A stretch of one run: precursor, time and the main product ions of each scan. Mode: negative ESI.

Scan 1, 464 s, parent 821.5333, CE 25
102.062, 0.14
283.266, 1.00
327.233, 0.57
821.543, 0.89

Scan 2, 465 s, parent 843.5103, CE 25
112.984, 0.13
152.995, 0.23
241.218, 0.14
281.247, 0.15
282.252, 0.16
377.208, 0.19
504.233, 0.29
706.066, 0.13
775.523, 1.00
843.515, 0.43

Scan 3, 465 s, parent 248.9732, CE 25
112.984, 0.01
248.973, 1.00

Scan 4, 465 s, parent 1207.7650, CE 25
188.039, 0.19
205.161, 0.22
221.153, 1.00
277.181, 0.30
363.007, 0.20
437.256, 0.35
530.597, 0.22
555.790, 0.22
655.422, 0.54
664.589, 0.21

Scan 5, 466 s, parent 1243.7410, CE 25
221.154, 1.00
284.932, 0.23
552.865, 0.24
554.574, 0.24
727.929, 0.30

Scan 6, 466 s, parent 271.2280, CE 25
90.375, 0.14
97.476, 0.15
151.838, 0.12
187.693, 0.11
271.227, 1.00

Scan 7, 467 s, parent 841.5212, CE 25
78.058, 0.04
281.216, 0.04
281.248, 1.00
361.159, 0.04
399.914, 0.04
757.218, 0.04
773.534, 0.25
793.294, 0.04

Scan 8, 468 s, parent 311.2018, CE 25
137.136, 0.08
146.960, 0.08
149.096, 0.13
170.881, 0.07
174.955, 1.00
311.199, 0.89

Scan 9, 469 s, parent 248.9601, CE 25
112.984, 1.00

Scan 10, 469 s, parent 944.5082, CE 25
82.013, 0.05
112.985, 0.07
115.966, 0.06
224.245, 0.06
227.033, 0.07
241.217, 0.22
288.293, 0.61
639.946, 0.07
740.547, 1.00

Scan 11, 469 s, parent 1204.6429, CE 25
108.056, 0.20
112.984, 1.00
157.078, 0.20
367.416, 0.25
510.121, 0.23
520.799, 0.22
645.135, 0.25
683.986, 0.22
821.436, 0.24
1022.672, 0.45

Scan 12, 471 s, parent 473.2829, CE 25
128.906, 0.06
135.086, 0.08
185.234, 0.08
244.000, 0.07
343.363, 0.09
473.284, 1.00

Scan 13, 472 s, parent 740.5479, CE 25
152.995, 0.09
171.006, 0.03
241.217, 0.38
288.293, 1.00
377.210, 0.03
469.257, 0.04
740.546, 0.52

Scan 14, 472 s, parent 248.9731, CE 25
112.984, 0.01
248.973, 1.00

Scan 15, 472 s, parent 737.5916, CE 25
89.023, 0.45
101.023, 0.36
113.023, 0.20
119.034, 0.25
143.034, 0.08
255.234, 0.08
301.218, 0.14
302.221, 0.10
529.533, 0.99
691.586, 1.00

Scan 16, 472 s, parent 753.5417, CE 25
78.957, 0.24
110.104, 0.07
152.995, 0.49
241.217, 1.00
288.293, 0.34
377.209, 0.73
395.221, 0.22
424.288, 0.12
666.509, 0.86
753.539, 0.18

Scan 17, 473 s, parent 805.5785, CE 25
76.915, 0.09
77.081, 0.08
112.984, 1.00
149.084, 0.09
237.282, 0.08
627.955, 0.11

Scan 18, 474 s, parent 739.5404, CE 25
152.995, 0.07
171.006, 0.02
241.217, 0.38
287.286, 1.00
377.210, 0.03
469.257, 0.04
739.540, 0.44

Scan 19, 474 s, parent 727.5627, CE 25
138.932, 0.78
357.847, 0.74
402.339, 0.79
411.006, 0.73
672.677, 0.86
727.557, 1.00

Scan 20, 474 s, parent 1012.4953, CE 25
112.985, 0.21
241.217, 0.13
288.293, 0.35
310.954, 0.22
334.678, 0.04
378.889, 0.06
388.657, 0.05
740.548, 1.00
770.592, 0.05
808.534, 0.08

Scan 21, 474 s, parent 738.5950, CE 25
89.023, 0.43
101.023, 0.33
113.023, 0.24
119.034, 0.27
216.752, 0.24
241.217, 0.24
286.280, 1.00
302.220, 0.21
530.536, 0.55
692.587, 0.63

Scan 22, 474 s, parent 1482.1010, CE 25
84.905, 0.05
152.995, 0.09
168.912, 0.06
241.218, 0.39
288.293, 1.00
315.287, 0.05
740.548, 0.97
741.545, 0.08
745.747, 0.06
1059.798, 0.06

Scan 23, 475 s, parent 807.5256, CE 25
241.217, 0.38
260.742, 0.09
287.287, 1.00
547.958, 0.07
581.063, 0.17
581.148, 0.14
592.882, 0.09
645.280, 0.07
711.765, 0.07
739.540, 0.80

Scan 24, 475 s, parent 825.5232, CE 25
241.217, 0.42
273.737, 0.10
288.293, 1.00
474.815, 0.09
607.182, 0.11
740.541, 0.74

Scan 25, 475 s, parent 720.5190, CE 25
158.207, 0.91
324.950, 1.00
539.791, 0.94
578.050, 0.98
720.522, 0.94

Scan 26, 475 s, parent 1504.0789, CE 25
97.478, 0.51
134.568, 0.09
159.195, 0.11
241.217, 0.34
252.795, 0.09
288.293, 1.00
379.625, 0.10
479.414, 0.09
515.578, 0.10
740.547, 0.89

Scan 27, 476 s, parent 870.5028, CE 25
122.994, 0.06
310.986, 0.17
328.996, 1.00
352.716, 0.06
553.211, 0.09
557.173, 0.07
600.282, 0.07
715.830, 0.07
778.826, 0.07
867.141, 0.08

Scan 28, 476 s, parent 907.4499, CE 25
105.948, 0.28
266.153, 0.29
298.081, 0.32
495.149, 0.69
496.218, 0.33
542.227, 0.36
543.194, 0.30
766.435, 0.41
809.468, 0.37
839.465, 1.00

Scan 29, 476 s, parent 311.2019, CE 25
85.725, 0.05
97.478, 0.08
149.097, 0.14
174.955, 0.64
311.199, 1.00

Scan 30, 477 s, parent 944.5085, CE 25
112.984, 0.11
241.217, 0.20
242.966, 0.03
288.293, 0.56
310.952, 0.07
377.210, 0.04
380.035, 0.03
469.254, 0.04
740.548, 1.00
740.684, 0.03

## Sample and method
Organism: Homo sapiens
Mass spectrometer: Thermo Q Exactive Orbitrap
This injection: a blank or control run
Run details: material: renal cancer cells; medium: DMEM with 10% fetal bovine serum; extract: methanol-chloroform lipid extraction; strain: RCC4; genotype: control shRNA (shNC); method: negative ion mode
Data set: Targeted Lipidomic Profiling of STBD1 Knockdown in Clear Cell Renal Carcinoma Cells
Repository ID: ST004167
